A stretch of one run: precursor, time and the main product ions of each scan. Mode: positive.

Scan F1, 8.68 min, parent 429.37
57.0706 : 44.97%; 69.0705 : 35.49%; 71.0862 : 34.59%; 81.0705 : 52.73%; 83.0862 : 21.60%; 85.1017 : 21.41%; 95.0860 : 50.06%; 97.1016 : 22.65%; 109.1015 : 25.53%; 121.1016 : 18.37%; 149.0961 : 18.85%; 159.1170 : 21.92%; 163.1118 : 24.88%; 165.0912 : 100.00%; 175.1116 : 28.78%; 311.2947 : 49.19%; 411.3638 : 27.80%; 429.3732 : 24.08%

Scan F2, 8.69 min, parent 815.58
448.2216 : 4.74%; 461.2340 : 4.68%; 462.2373 : 9.05%; 508.2800 : 9.72%; 534.2628 : 11.67%; 535.2695 : 68.26%; 536.2739 : 100.00%; 537.2772 : 28.59%

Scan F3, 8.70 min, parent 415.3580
64.0419 : 10.86%; 69.0706 : 19.36%; 81.0705 : 23.99%; 83.0860 : 9.86%; 93.0703 : 9.44%; 95.0861 : 74.80%; 107.0860 : 24.35%; 109.1016 : 100.00%; 111.1171 : 13.62%; 121.1015 : 28.00%; 123.1172 : 18.70%; 135.1170 : 21.50%; 137.1325 : 11.41%; 149.1327 : 17.69%; 163.1484 : 15.77%; 177.1642 : 13.72%; 191.1797 : 12.27%; 205.1957 : 10.17%

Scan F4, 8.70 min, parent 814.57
447.2177 : 5.06%; 461.2334 : 7.78%; 462.2375 : 5.83%; 507.2783 : 8.46%; 508.2809 : 4.50%; 534.2630 : 23.88%; 535.2700 : 100.00%; 536.2736 : 48.51%; 537.2764 : 4.24%

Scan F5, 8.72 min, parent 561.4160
145.0283 : 35.16%; 177.0545 : 100.00%

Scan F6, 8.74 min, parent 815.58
448.2210 : 4.78%; 461.2342 : 4.50%; 462.2389 : 8.70%; 463.2406 : 4.14%; 507.2843 : 4.74%; 508.2821 : 8.58%; 534.2653 : 12.52%; 535.2712 : 67.77%; 536.2758 : 100.00%; 537.2791 : 27.98%

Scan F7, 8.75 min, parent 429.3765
57.0711 : 22.60%; 65.0939 : 9.16%; 69.0710 : 10.07%; 71.0866 : 12.31%; 81.0712 : 12.60%; 83.0867 : 14.60%; 85.1023 : 9.36%; 95.0867 : 15.22%; 107.0866 : 7.96%; 109.1023 : 15.20%; 149.0974 : 9.17%; 163.1130 : 12.95%; 164.0839 : 14.01%; 165.0924 : 100.00%; 177.0928 : 11.83%; 191.1082 : 12.08%; 205.1243 : 12.08%; 311.2972 : 18.43%

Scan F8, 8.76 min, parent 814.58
447.2201 : 4.58%; 461.2364 : 8.26%; 462.2404 : 6.20%; 507.2805 : 8.70%; 508.2822 : 4.51%; 534.2662 : 24.07%; 535.2735 : 100.00%; 536.2770 : 48.05%; 537.2803 : 4.46%

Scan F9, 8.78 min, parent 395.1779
57.0708 : 4.86%; 89.0607 : 4.29%; 98.0971 : 100.00%; 182.1544 : 15.91%; 311.1183 : 49.02%

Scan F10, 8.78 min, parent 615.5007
67.0551 : 65.62%; 69.0708 : 53.00%; 79.0551 : 38.71%; 81.0707 : 87.67%; 83.0864 : 41.07%; 89.0605 : 100.00%; 93.0707 : 57.39%; 95.0862 : 92.61%; 97.1021 : 36.24%; 107.0863 : 47.12%; 109.1019 : 51.95%; 119.0862 : 45.20%; 121.1020 : 45.20%; 123.1174 : 35.31%; 133.1014 : 37.90%; 135.1173 : 52.04%; 145.1016 : 46.63%; 161.1328 : 34.90%

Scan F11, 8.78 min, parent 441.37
69.0707 : 30.32%; 81.0705 : 50.49%; 95.0861 : 100.00%; 107.0860 : 44.41%; 109.1016 : 78.12%; 119.0856 : 39.65%; 121.1013 : 62.70%; 123.1171 : 40.92%; 133.1015 : 42.68%; 135.1170 : 65.43%; 147.1169 : 42.77%; 149.1324 : 33.13%; 159.1164 : 30.03%; 161.1323 : 30.69%; 189.1639 : 62.35%; 207.1750 : 39.92%; 219.1746 : 39.89%; 441.3740 : 35.21%

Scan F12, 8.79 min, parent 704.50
205.0496 : 42.58%; 206.0531 : 5.44%; 261.1123 : 100.00%; 262.1156 : 20.14%

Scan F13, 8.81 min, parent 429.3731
57.0705 : 18.81%; 69.0705 : 10.44%; 71.0861 : 15.82%; 81.0702 : 13.64%; 83.0858 : 10.33%; 85.1015 : 11.24%; 95.0859 : 21.50%; 109.1013 : 20.34%; 123.1168 : 11.35%; 149.0960 : 10.77%; 163.1120 : 16.53%; 164.0830 : 14.36%; 165.0909 : 100.00%; 166.0948 : 7.32%; 177.0911 : 11.74%; 191.1063 : 11.67%; 205.1223 : 17.02%; 311.2934 : 9.24%

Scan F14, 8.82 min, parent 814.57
447.2167 : 4.43%; 461.2329 : 8.89%; 462.2377 : 6.28%; 507.2767 : 9.39%; 508.2784 : 4.28%; 534.2628 : 24.61%; 535.2700 : 100.00%; 536.2736 : 46.68%; 537.2775 : 4.42%

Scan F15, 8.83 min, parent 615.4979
67.0548 : 46.00%; 69.0705 : 43.29%; 71.0862 : 26.34%; 79.0548 : 26.93%; 81.0704 : 74.22%; 83.0860 : 37.08%; 89.0601 : 100.00%; 93.0704 : 42.65%; 95.0859 : 65.92%; 107.0857 : 39.72%; 109.1014 : 41.85%; 119.0858 : 33.94%; 121.1012 : 48.46%; 133.0861 : 37.30%; 133.1009 : 29.54%; 135.1167 : 29.30%; 147.1166 : 24.48%; 161.1319 : 26.59%

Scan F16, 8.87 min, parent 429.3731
57.0705 : 17.81%; 69.0704 : 9.73%; 71.0860 : 14.04%; 81.0703 : 13.93%; 83.0860 : 8.87%; 95.0858 : 26.81%; 107.0858 : 7.11%; 109.1013 : 20.95%; 123.1169 : 10.14%; 135.1168 : 9.65%; 149.0962 : 9.55%; 163.1114 : 12.81%; 164.0834 : 8.44%; 165.0909 : 100.00%; 177.0912 : 10.94%; 191.1061 : 12.85%; 205.1214 : 10.83%; 311.2943 : 8.20%

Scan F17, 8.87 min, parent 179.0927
56.0138 : 12.36%; 95.0607 : 24.78%; 97.0399 : 12.21%; 110.0714 : 5.88%; 136.0869 : 5.81%; 137.0820 : 100.00%; 161.0820 : 4.14%; 179.0931 : 13.13%

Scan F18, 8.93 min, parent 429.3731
57.0706 : 17.22%; 69.0704 : 7.73%; 71.0861 : 11.98%; 81.0704 : 9.16%; 83.0861 : 5.36%; 85.1016 : 7.07%; 95.0859 : 9.70%; 109.1015 : 6.70%; 149.0964 : 9.23%; 163.1117 : 14.11%; 164.0833 : 9.65%; 165.0910 : 100.00%; 166.0946 : 5.02%; 177.0909 : 14.26%; 191.1065 : 14.55%; 205.1224 : 12.70%; 219.1385 : 4.40%; 311.2950 : 4.64%

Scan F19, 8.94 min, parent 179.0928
56.0138 : 19.59%; 64.0143 : 6.80%; 64.0182 : 4.55%; 68.0500 : 6.20%; 95.0607 : 24.18%; 97.0399 : 11.77%; 110.0715 : 9.55%; 120.0556 : 4.93%; 136.0868 : 9.11%; 137.0820 : 100.00%; 138.1021 : 5.77%; 161.0818 : 4.64%; 162.1026 : 4.02%; 179.0930 : 13.38%

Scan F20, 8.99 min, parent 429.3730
57.0706 : 18.57%; 69.0704 : 7.55%; 71.0861 : 14.28%; 81.0702 : 6.73%; 83.0859 : 4.41%; 85.1016 : 8.65%; 95.0859 : 9.02%; 109.1013 : 10.13%; 149.0960 : 10.95%; 163.1117 : 13.60%; 164.0829 : 6.41%; 165.0909 : 100.00%; 166.0940 : 5.47%; 175.1118 : 5.76%; 177.0909 : 10.74%; 191.1066 : 12.79%; 205.1224 : 10.63%; 219.1376 : 5.83%

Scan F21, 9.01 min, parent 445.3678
55.0549 : 27.81%; 57.0705 : 48.07%; 69.0704 : 63.67%; 71.0860 : 31.10%; 81.0704 : 55.47%; 83.0860 : 69.92%; 93.0701 : 32.45%; 95.0859 : 48.61%; 97.1015 : 26.90%; 109.1015 : 35.50%; 111.0805 : 29.20%; 121.1011 : 29.52%; 129.0914 : 45.80%; 137.0963 : 30.20%; 155.1067 : 35.77%; 165.0910 : 100.00%; 181.0858 : 36.69%; 203.1067 : 49.00%

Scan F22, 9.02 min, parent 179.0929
56.0139 : 18.58%; 68.0500 : 5.58%; 95.0608 : 20.74%; 97.0400 : 11.29%; 110.0716 : 5.88%; 120.0558 : 5.14%; 136.0868 : 8.31%; 137.0822 : 100.00%; 138.1023 : 5.64%; 162.1030 : 4.45%; 179.0933 : 13.27%

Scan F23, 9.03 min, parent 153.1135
59.0610 : 4.33%; 68.0500 : 8.78%; 69.0452 : 3.84%; 70.0658 : 19.21%; 71.0610 : 14.40%; 85.0764 : 10.18%; 95.0607 : 33.57%; 97.0763 : 11.39%; 109.0762 : 14.81%; 110.0716 : 25.76%; 111.0806 : 13.66%; 111.0920 : 35.79%; 112.0873 : 82.37%; 122.0714 : 7.56%; 126.1026 : 6.90%; 135.0911 : 4.49%; 136.0869 : 53.91%; 153.1133 : 100.00%

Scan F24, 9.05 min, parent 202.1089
79.0296 : 4.01%; 93.0452 : 5.44%; 120.0557 : 15.09%; 121.0635 : 4.03%; 161.0822 : 100.00%; 162.0867 : 5.51%; 179.0928 : 6.37%; 202.1088 : 11.56%

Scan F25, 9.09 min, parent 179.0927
56.0138 : 19.40%; 68.0499 : 4.53%; 95.0606 : 24.10%; 97.0398 : 12.78%; 110.0717 : 6.38%; 136.0865 : 6.22%; 137.0820 : 100.00%; 138.1018 : 5.87%; 162.1024 : 4.81%; 179.0930 : 13.60%

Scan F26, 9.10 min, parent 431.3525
57.0705 : 31.84%; 69.0704 : 12.70%; 71.0861 : 27.10%; 81.0702 : 11.29%; 83.0860 : 9.48%; 85.1015 : 13.37%; 95.0857 : 11.43%; 109.1014 : 8.66%; 151.0752 : 36.74%; 165.0546 : 14.49%; 165.0909 : 36.06%; 166.0943 : 7.91%; 167.0701 : 100.00%; 179.0705 : 9.16%; 189.0910 : 10.13%; 193.0863 : 13.17%; 203.1066 : 9.00%; 207.1013 : 14.62%

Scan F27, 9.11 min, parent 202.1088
64.0362 : 7.08%; 79.0295 : 4.20%; 93.0451 : 4.45%; 120.0557 : 17.42%; 134.0710 : 4.44%; 161.0822 : 100.00%; 162.0873 : 4.36%; 179.0927 : 6.15%; 202.1089 : 11.55%

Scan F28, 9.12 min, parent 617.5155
55.0548 : 28.37%; 57.0705 : 23.30%; 67.0548 : 55.81%; 69.0705 : 56.88%; 79.0546 : 29.71%; 81.0703 : 100.00%; 83.0859 : 45.14%; 93.0701 : 56.10%; 95.0859 : 81.84%; 97.1015 : 32.06%; 107.0857 : 41.43%; 109.1013 : 55.27%; 119.0853 : 31.18%; 121.1013 : 57.96%; 123.1171 : 23.68%; 131.0854 : 27.64%; 135.1166 : 43.92%; 149.1323 : 28.12%

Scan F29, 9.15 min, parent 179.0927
56.0138 : 17.88%; 64.0037 : 10.52%; 68.0501 : 5.39%; 95.0607 : 25.85%; 97.0400 : 13.01%; 110.0714 : 6.63%; 120.0556 : 4.17%; 136.0866 : 5.89%; 137.0821 : 100.00%; 138.1023 : 4.03%; 161.0823 : 5.18%; 179.0931 : 13.16%

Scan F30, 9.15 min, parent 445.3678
55.0548 : 24.13%; 57.0707 : 66.30%; 69.0704 : 54.79%; 71.0860 : 30.39%; 81.0702 : 29.81%; 83.0859 : 52.32%; 95.0860 : 44.88%; 97.1013 : 30.25%; 107.0857 : 25.18%; 109.1012 : 47.20%; 111.1168 : 23.11%; 129.0911 : 30.39%; 151.0753 : 63.83%; 165.0909 : 100.00%; 177.0907 : 34.64%; 189.0906 : 25.84%; 191.1066 : 27.38%; 203.1063 : 52.98%

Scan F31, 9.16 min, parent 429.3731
57.0705 : 17.50%; 69.0703 : 4.45%; 71.0861 : 11.61%; 85.1016 : 7.23%; 95.0858 : 8.03%; 109.1013 : 5.04%; 149.0959 : 9.47%; 163.1116 : 14.11%; 164.0835 : 7.78%; 165.0909 : 100.00%; 166.0945 : 6.22%; 175.1121 : 5.25%; 177.0907 : 12.78%; 177.1269 : 4.04%; 191.1062 : 10.87%; 205.1221 : 13.64%

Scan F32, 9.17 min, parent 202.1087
63.9429 : 5.45%; 79.0295 : 5.07%; 93.0451 : 5.70%; 120.0556 : 15.11%; 121.0639 : 4.49%; 161.0820 : 100.00%; 179.0926 : 5.14%; 202.1088 : 11.31%

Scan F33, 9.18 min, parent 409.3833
69.0705 : 32.93%; 81.0704 : 58.89%; 83.0860 : 17.55%; 95.0859 : 100.00%; 107.0858 : 25.12%; 109.1014 : 80.13%; 119.0857 : 19.25%; 121.1013 : 30.83%; 123.1169 : 27.81%; 133.1012 : 41.46%; 135.1168 : 33.79%; 137.1325 : 52.69%; 147.1167 : 61.96%; 149.1324 : 38.43%; 151.1480 : 24.48%; 161.1324 : 33.23%; 257.2265 : 29.30%; 271.2415 : 17.81%

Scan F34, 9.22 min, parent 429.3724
57.0706 : 14.83%; 69.0704 : 5.59%; 71.0861 : 12.81%; 81.0703 : 4.08%; 85.1015 : 6.21%; 95.0859 : 8.50%; 109.1013 : 4.93%; 149.0961 : 10.44%; 163.1114 : 14.97%; 164.0832 : 11.46%; 165.0909 : 100.00%; 166.0948 : 4.04%; 175.1118 : 6.51%; 177.0908 : 13.50%; 191.1069 : 13.54%; 205.1221 : 13.65%; 219.1382 : 4.24%; 311.2944 : 6.85%

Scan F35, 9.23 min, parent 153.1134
59.0611 : 10.60%; 68.0500 : 11.89%; 70.0656 : 11.33%; 71.0608 : 8.20%; 85.0764 : 11.70%; 94.0652 : 5.42%; 95.0606 : 24.88%; 97.0762 : 7.43%; 109.0762 : 11.27%; 110.0716 : 18.97%; 111.0803 : 12.79%; 111.0917 : 32.40%; 112.0872 : 71.88%; 122.0710 : 6.99%; 135.0917 : 5.22%; 136.0868 : 57.47%; 137.1074 : 5.66%; 153.1132 : 100.00%

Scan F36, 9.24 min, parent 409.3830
69.0704 : 33.15%; 81.0703 : 57.32%; 95.0858 : 100.00%; 107.0858 : 22.18%; 109.1013 : 77.29%; 119.0856 : 20.79%; 121.1013 : 30.40%; 123.1168 : 28.15%; 133.1011 : 40.99%; 135.1168 : 34.99%; 137.1324 : 50.63%; 147.1167 : 61.08%; 149.1323 : 33.01%; 151.1480 : 25.61%; 161.1323 : 30.59%; 189.1633 : 18.42%; 257.2261 : 28.15%; 271.2415 : 20.47%

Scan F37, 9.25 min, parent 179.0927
56.0138 : 19.82%; 68.0500 : 5.98%; 95.0606 : 29.00%; 97.0399 : 13.96%; 97.0761 : 4.06%; 110.0716 : 7.43%; 120.0557 : 4.09%; 136.0871 : 7.33%; 137.0821 : 100.00%; 138.1026 : 6.34%; 161.0820 : 5.03%; 162.1023 : 5.05%; 179.0928 : 12.14%

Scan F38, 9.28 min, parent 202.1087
79.0295 : 4.77%; 93.0449 : 5.41%; 120.0557 : 16.42%; 161.0820 : 100.00%; 162.0879 : 4.07%; 179.0927 : 6.00%; 202.1088 : 11.15%

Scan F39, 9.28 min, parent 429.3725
57.0706 : 16.78%; 64.0102 : 14.33%; 71.0861 : 9.85%; 81.0703 : 6.34%; 85.1016 : 6.77%; 95.0860 : 7.20%; 109.1015 : 6.23%; 149.0960 : 8.06%; 163.1114 : 8.75%; 164.0831 : 17.69%; 165.0909 : 100.00%; 166.0949 : 5.41%; 175.1118 : 5.03%; 177.0907 : 10.17%; 191.1065 : 10.63%; 205.1224 : 12.05%; 219.1378 : 4.77%; 311.2945 : 6.61%

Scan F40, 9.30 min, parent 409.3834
69.0704 : 32.64%; 81.0704 : 72.75%; 83.0858 : 20.42%; 95.0858 : 100.00%; 97.1015 : 11.75%; 107.0858 : 23.36%; 109.1014 : 82.03%; 121.1009 : 44.07%; 123.1171 : 29.05%; 133.1009 : 44.65%; 135.1169 : 34.25%; 137.1323 : 46.97%; 147.1169 : 66.21%; 149.1320 : 38.75%; 161.1324 : 34.57%; 163.1479 : 12.26%; 189.1640 : 11.12%; 257.2257 : 28.42%

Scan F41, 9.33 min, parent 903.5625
64.0726 : 19.35%; 64.0763 : 7.71%; 465.2276 : 14.56%; 466.2314 : 8.45%; 493.2661 : 12.34%; 503.2438 : 73.34%; 504.2505 : 15.80%; 521.2542 : 36.33%; 523.2330 : 8.65%; 537.2495 : 80.81%; 538.2562 : 100.00%; 539.2616 : 21.14%; 547.2349 : 19.13%; 565.2438 : 69.58%; 566.2488 : 16.54%; 581.2748 : 7.91%; 607.2552 : 13.60%; 625.2637 : 8.41%

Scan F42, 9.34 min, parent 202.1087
79.0295 : 4.29%; 93.0450 : 5.25%; 120.0557 : 16.59%; 134.0712 : 4.19%; 161.0821 : 100.00%; 162.0871 : 4.80%; 179.0926 : 5.46%; 202.1089 : 12.87%

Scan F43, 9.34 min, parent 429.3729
57.0706 : 13.94%; 71.0861 : 11.68%; 81.0703 : 6.52%; 85.1016 : 6.47%; 95.0859 : 8.95%; 149.0962 : 10.36%; 163.1118 : 11.71%; 164.0833 : 14.92%; 165.0910 : 100.00%; 166.0945 : 6.86%; 177.0911 : 9.91%; 191.1064 : 10.34%; 205.1224 : 13.62%; 311.2930 : 7.10%

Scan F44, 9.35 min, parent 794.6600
58.0658 : 1.86%; 59.0612 : 1.06%; 67.0167 : 0.84%; 67.0549 : 1.00%; 79.0090 : 0.85%; 81.0704 : 1.15%; 109.1011 : 1.29%; 126.9543 : 0.91%; 133.1010 : 1.12%; 162.1404 : 0.98%; 219.9276 : 1.02%; 230.0238 : 1.30%; 258.8409 : 1.01%; 327.7239 : 0.99%; 509.3823 : 2.15%; 794.6555 : 100.00%

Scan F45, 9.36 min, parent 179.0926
56.0138 : 29.71%; 68.0500 : 7.56%; 95.0607 : 26.68%; 97.0399 : 18.86%; 110.0714 : 6.37%; 120.0559 : 6.44%; 136.0871 : 9.67%; 137.0820 : 100.00%; 138.1017 : 7.38%; 161.0817 : 6.71%; 162.1025 : 7.92%; 179.0927 : 14.48%

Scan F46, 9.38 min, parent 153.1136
59.0611 : 11.37%; 68.0501 : 10.91%; 70.0658 : 15.86%; 71.0608 : 10.49%; 72.0449 : 5.88%; 85.0764 : 9.50%; 95.0608 : 27.91%; 97.0766 : 13.61%; 109.0763 : 12.46%; 110.0716 : 20.01%; 111.0799 : 19.58%; 111.0918 : 30.98%; 112.0872 : 78.76%; 122.0715 : 6.65%; 126.1023 : 5.78%; 135.0918 : 9.93%; 136.0869 : 55.52%; 153.1132 : 100.00%

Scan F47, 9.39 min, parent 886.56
459.2138 : 6.06%; 475.2086 : 11.06%; 485.2331 : 22.03%; 486.2050 : 5.31%; 502.2358 : 5.71%; 503.2438 : 44.46%; 513.2274 : 5.03%; 515.2439 : 32.45%; 521.2603 : 11.21%; 531.2391 : 100.00%; 541.2237 : 8.40%; 547.2343 : 17.90%; 548.2400 : 11.52%; 549.2496 : 27.66%; 559.2336 : 53.52%; 591.2599 : 33.62%; 607.2543 : 5.31%; 609.2703 : 13.75%

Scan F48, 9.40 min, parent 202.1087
64.0361 : 6.86%; 79.0294 : 4.51%; 93.0450 : 5.88%; 120.0557 : 14.29%; 161.0820 : 100.00%; 179.0924 : 5.76%; 202.1088 : 10.14%

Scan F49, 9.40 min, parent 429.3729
57.0705 : 15.48%; 69.0702 : 6.71%; 71.0861 : 14.77%; 81.0702 : 8.66%; 85.1015 : 7.71%; 95.0857 : 7.48%; 109.1011 : 6.55%; 149.0963 : 7.27%; 163.1116 : 15.55%; 164.0828 : 13.10%; 165.0909 : 100.00%; 175.1115 : 6.56%; 177.0910 : 13.48%; 205.1219 : 16.38%; 311.2961 : 5.46%

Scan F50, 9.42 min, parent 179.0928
56.0138 : 27.73%; 68.0499 : 6.43%; 95.0607 : 30.88%; 97.0400 : 18.90%; 97.0763 : 4.67%; 110.0717 : 9.19%; 112.0872 : 4.35%; 120.0556 : 4.96%; 136.0869 : 10.80%; 137.0821 : 100.00%; 137.1070 : 4.03%; 138.1025 : 7.71%; 161.0824 : 7.02%; 162.1024 : 5.64%; 179.0930 : 17.72%

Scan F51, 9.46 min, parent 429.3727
57.0706 : 14.86%; 71.0862 : 14.04%; 81.0703 : 5.59%; 85.1016 : 6.12%; 95.0857 : 9.55%; 109.1014 : 5.67%; 149.0962 : 8.93%; 163.1116 : 12.35%; 164.0833 : 11.30%; 165.0910 : 100.00%; 166.0945 : 6.44%; 175.1116 : 4.86%; 177.0911 : 11.88%; 191.1069 : 12.79%; 205.1225 : 14.48%; 311.2946 : 7.55%

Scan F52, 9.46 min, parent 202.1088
63.9806 : 9.12%; 79.0296 : 4.46%; 93.0451 : 5.85%; 120.0557 : 18.03%; 121.0637 : 5.01%; 161.0821 : 100.00%; 162.0870 : 4.60%; 179.0927 : 5.30%; 202.1090 : 11.80%

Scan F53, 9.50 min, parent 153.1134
59.0609 : 7.11%; 68.0499 : 10.60%; 70.0657 : 13.48%; 71.0609 : 10.33%; 83.0606 : 5.95%; 85.0764 : 9.47%; 95.0606 : 27.49%; 97.0762 : 7.17%; 109.0763 : 13.70%; 110.0716 : 17.38%; 111.0802 : 12.93%; 111.0917 : 28.20%; 112.0873 : 82.08%; 122.0711 : 5.80%; 126.1024 : 5.34%; 135.0911 : 5.45%; 136.0867 : 53.96%; 153.1131 : 100.00%

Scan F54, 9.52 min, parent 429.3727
57.0705 : 18.08%; 69.0704 : 5.45%; 71.0860 : 12.85%; 81.0702 : 5.52%; 85.1015 : 7.62%; 95.0859 : 6.81%; 109.1012 : 5.16%; 149.0958 : 11.11%; 163.1116 : 14.29%; 164.0833 : 9.00%; 165.0909 : 100.00%; 166.0943 : 5.79%; 175.1115 : 5.46%; 177.0908 : 10.47%; 191.1066 : 13.99%; 205.1223 : 14.00%; 219.1375 : 5.36%; 311.2937 : 5.15%

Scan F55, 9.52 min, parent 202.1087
64.0499 : 4.21%; 79.0295 : 4.59%; 93.0450 : 5.32%; 120.0556 : 12.93%; 161.0820 : 100.00%; 179.0925 : 5.09%; 202.1086 : 10.46%

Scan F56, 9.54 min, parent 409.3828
55.0549 : 15.56%; 57.0706 : 18.88%; 69.0704 : 37.72%; 81.0703 : 100.00%; 83.0860 : 79.00%; 95.0859 : 70.41%; 97.1016 : 15.10%; 107.0858 : 20.61%; 109.1014 : 47.51%; 121.1011 : 23.91%; 123.1170 : 25.15%; 133.1011 : 13.68%; 135.1169 : 24.40%; 137.1324 : 55.03%; 147.1167 : 18.42%; 149.1326 : 23.10%; 161.1323 : 13.09%; 163.1482 : 12.65%

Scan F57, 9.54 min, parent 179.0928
56.0138 : 26.27%; 68.0499 : 5.22%; 95.0607 : 26.07%; 97.0400 : 16.67%; 97.0762 : 5.50%; 110.0715 : 6.76%; 120.0556 : 4.24%; 136.0869 : 11.00%; 137.0821 : 100.00%; 138.1018 : 7.19%; 161.0820 : 4.55%; 162.1025 : 5.91%; 179.0928 : 16.52%

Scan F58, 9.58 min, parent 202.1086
79.0297 : 4.66%; 93.0451 : 5.78%; 120.0558 : 15.61%; 121.0642 : 4.91%; 161.0821 : 100.00%; 162.0861 : 5.74%; 179.0929 : 5.68%; 202.1088 : 12.55%

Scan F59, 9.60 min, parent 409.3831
57.0706 : 12.59%; 64.0479 : 18.95%; 69.0704 : 19.82%; 81.0703 : 71.53%; 83.0861 : 18.03%; 93.0705 : 12.62%; 95.0859 : 100.00%; 107.0858 : 25.85%; 109.1014 : 47.73%; 121.1012 : 29.66%; 123.1168 : 37.77%; 133.1009 : 15.42%; 135.1167 : 26.93%; 137.1324 : 86.62%; 147.1165 : 14.11%; 149.1322 : 23.80%; 161.1325 : 15.27%; 163.1483 : 13.07%

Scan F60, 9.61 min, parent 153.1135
59.0609 : 9.15%; 68.0499 : 8.74%; 70.0656 : 16.71%; 71.0610 : 9.56%; 83.0608 : 7.49%; 85.0764 : 11.24%; 94.0653 : 6.00%; 95.0607 : 26.39%; 97.0763 : 7.03%; 109.0762 : 10.23%; 110.0715 : 16.43%; 111.0801 : 11.25%; 111.0917 : 31.27%; 112.0872 : 79.83%; 122.0714 : 6.98%; 136.0868 : 58.64%; 137.1070 : 5.93%; 153.1131 : 100.00%

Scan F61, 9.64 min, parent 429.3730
57.0706 : 17.53%; 69.0704 : 4.95%; 71.0861 : 13.76%; 81.0704 : 7.64%; 85.1013 : 6.96%; 95.0859 : 6.12%; 109.1011 : 5.44%; 149.0959 : 9.39%; 163.1115 : 12.89%; 164.0831 : 12.07%; 165.0909 : 100.00%; 166.0941 : 7.06%; 175.1119 : 5.19%; 177.0908 : 13.07%; 191.1064 : 12.34%; 205.1220 : 13.57%; 219.1374 : 4.84%; 311.2943 : 4.82%

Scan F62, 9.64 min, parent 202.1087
79.0295 : 6.25%; 93.0449 : 5.20%; 120.0557 : 15.10%; 161.0821 : 100.00%; 162.0868 : 4.17%; 179.0927 : 6.76%; 202.1089 : 14.58%

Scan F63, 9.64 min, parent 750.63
58.0656 : 1.26%; 104.9770 : 1.12%; 160.8684 : 1.12%; 171.1157 : 1.22%; 336.7639 : 1.33%; 377.8519 : 1.16%; 494.6935 : 1.15%; 646.2021 : 1.21%; 649.2786 : 1.11%; 649.9907 : 1.26%; 750.6302 : 100.00%

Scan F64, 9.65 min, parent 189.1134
66.0344 : 27.64%; 67.0295 : 10.80%; 80.0499 : 7.79%; 106.0526 : 9.29%; 107.0606 : 70.07%; 108.0561 : 4.21%; 119.0855 : 8.07%; 122.0714 : 4.27%; 133.1010 : 10.13%; 147.0662 : 17.04%; 147.0788 : 11.47%; 148.0866 : 100.00%; 149.0821 : 22.16%; 150.0900 : 4.48%; 173.0823 : 4.52%; 189.1130 : 63.33%

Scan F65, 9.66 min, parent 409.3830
57.0705 : 22.23%; 69.0704 : 23.74%; 81.0704 : 75.88%; 83.0855 : 11.51%; 93.0700 : 12.37%; 95.0858 : 100.00%; 107.0856 : 32.15%; 109.1013 : 79.74%; 121.1012 : 29.00%; 123.1168 : 29.86%; 133.1012 : 12.45%; 135.1166 : 38.01%; 137.1325 : 66.16%; 149.1320 : 39.75%; 161.1322 : 13.45%; 163.1479 : 11.14%; 175.1482 : 11.28%; 189.1640 : 10.55%

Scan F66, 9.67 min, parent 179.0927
56.0138 : 34.79%; 68.0500 : 7.31%; 95.0607 : 28.78%; 96.0560 : 5.94%; 97.0401 : 16.44%; 97.0762 : 4.41%; 109.0761 : 4.70%; 110.0714 : 10.55%; 112.0869 : 5.97%; 120.0555 : 6.63%; 122.0713 : 4.02%; 136.0869 : 14.58%; 137.0821 : 100.00%; 137.1070 : 6.00%; 138.1022 : 8.72%; 161.0826 : 8.22%; 162.1026 : 5.82%; 179.0931 : 14.53%

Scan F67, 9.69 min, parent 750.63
81.0705 : 0.64%; 95.0858 : 0.96%; 127.1121 : 0.66%; 169.1240 : 0.53%; 423.2157 : 0.54%; 465.3587 : 1.13%; 597.7269 : 0.59%; 617.4295 : 0.64%; 750.6299 : 100.00%

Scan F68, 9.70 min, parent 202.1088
64.0828 : 9.70%; 93.0449 : 5.74%; 120.0558 : 18.09%; 121.0636 : 4.10%; 134.0715 : 5.22%; 161.0821 : 100.00%; 162.0873 : 5.01%; 179.0926 : 5.04%; 202.1086 : 15.41%

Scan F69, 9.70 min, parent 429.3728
57.0704 : 13.60%; 69.0703 : 4.09%; 71.0858 : 11.55%; 81.0702 : 8.55%; 95.0858 : 9.00%; 149.0959 : 9.20%; 163.1114 : 14.42%; 164.0832 : 13.23%; 165.0910 : 100.00%; 177.0905 : 11.94%; 191.1069 : 12.98%; 205.1221 : 14.05%; 311.2937 : 11.77%

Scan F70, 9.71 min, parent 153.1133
58.0656 : 6.29%; 59.0610 : 12.70%; 68.0499 : 9.26%; 70.0656 : 13.48%; 71.0608 : 9.28%; 83.0605 : 6.70%; 85.0765 : 12.15%; 95.0606 : 30.00%; 97.0763 : 10.53%; 109.0761 : 12.83%; 110.0715 : 12.89%; 111.0802 : 12.04%; 111.0918 : 32.23%; 112.0872 : 76.81%; 122.0712 : 6.23%; 135.0914 : 6.91%; 136.0867 : 54.98%; 153.1131 : 100.00%

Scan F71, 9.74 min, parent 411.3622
55.0549 : 24.98%; 57.0706 : 14.98%; 69.0705 : 37.26%; 71.0861 : 9.95%; 81.0704 : 14.44%; 83.0860 : 100.00%; 95.0859 : 5.55%; 97.0651 : 41.70%; 97.1015 : 11.35%; 109.0651 : 34.55%; 109.1013 : 5.86%; 411.3620 : 11.80%

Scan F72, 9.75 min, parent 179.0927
56.0138 : 24.29%; 66.0285 : 4.44%; 68.0501 : 8.67%; 95.0608 : 31.62%; 96.0560 : 4.85%; 97.0399 : 18.92%; 97.0763 : 5.87%; 110.0716 : 8.38%; 120.0559 : 4.65%; 136.0867 : 12.71%; 137.0822 : 100.00%; 137.1071 : 4.96%; 138.1026 : 7.37%; 161.0820 : 4.99%; 162.1023 : 8.51%; 179.0930 : 18.01%

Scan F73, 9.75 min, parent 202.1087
79.0295 : 5.44%; 93.0451 : 4.70%; 120.0556 : 17.65%; 121.0639 : 5.22%; 134.0715 : 4.18%; 161.0820 : 100.00%; 162.0874 : 4.53%; 179.0925 : 6.26%; 202.1086 : 13.77%

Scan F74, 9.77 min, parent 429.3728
57.0705 : 13.77%; 67.0546 : 4.34%; 71.0860 : 9.47%; 81.0703 : 7.45%; 83.0859 : 4.33%; 85.1016 : 8.08%; 95.0858 : 9.68%; 97.1012 : 4.11%; 149.0956 : 4.15%; 163.1116 : 10.74%; 164.0832 : 15.93%; 165.0909 : 100.00%; 166.0941 : 4.09%; 175.1113 : 4.34%; 177.0907 : 11.25%; 191.1063 : 13.35%; 205.1228 : 13.64%; 311.2933 : 18.13%

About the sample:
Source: Euphorbiaceae
Acquired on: Q-Exactive Plus
Preparation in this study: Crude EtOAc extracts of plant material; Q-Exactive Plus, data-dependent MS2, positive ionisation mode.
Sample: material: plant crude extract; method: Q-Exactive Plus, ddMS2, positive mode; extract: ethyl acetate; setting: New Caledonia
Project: New Caledonian Euphorbiaceae part1
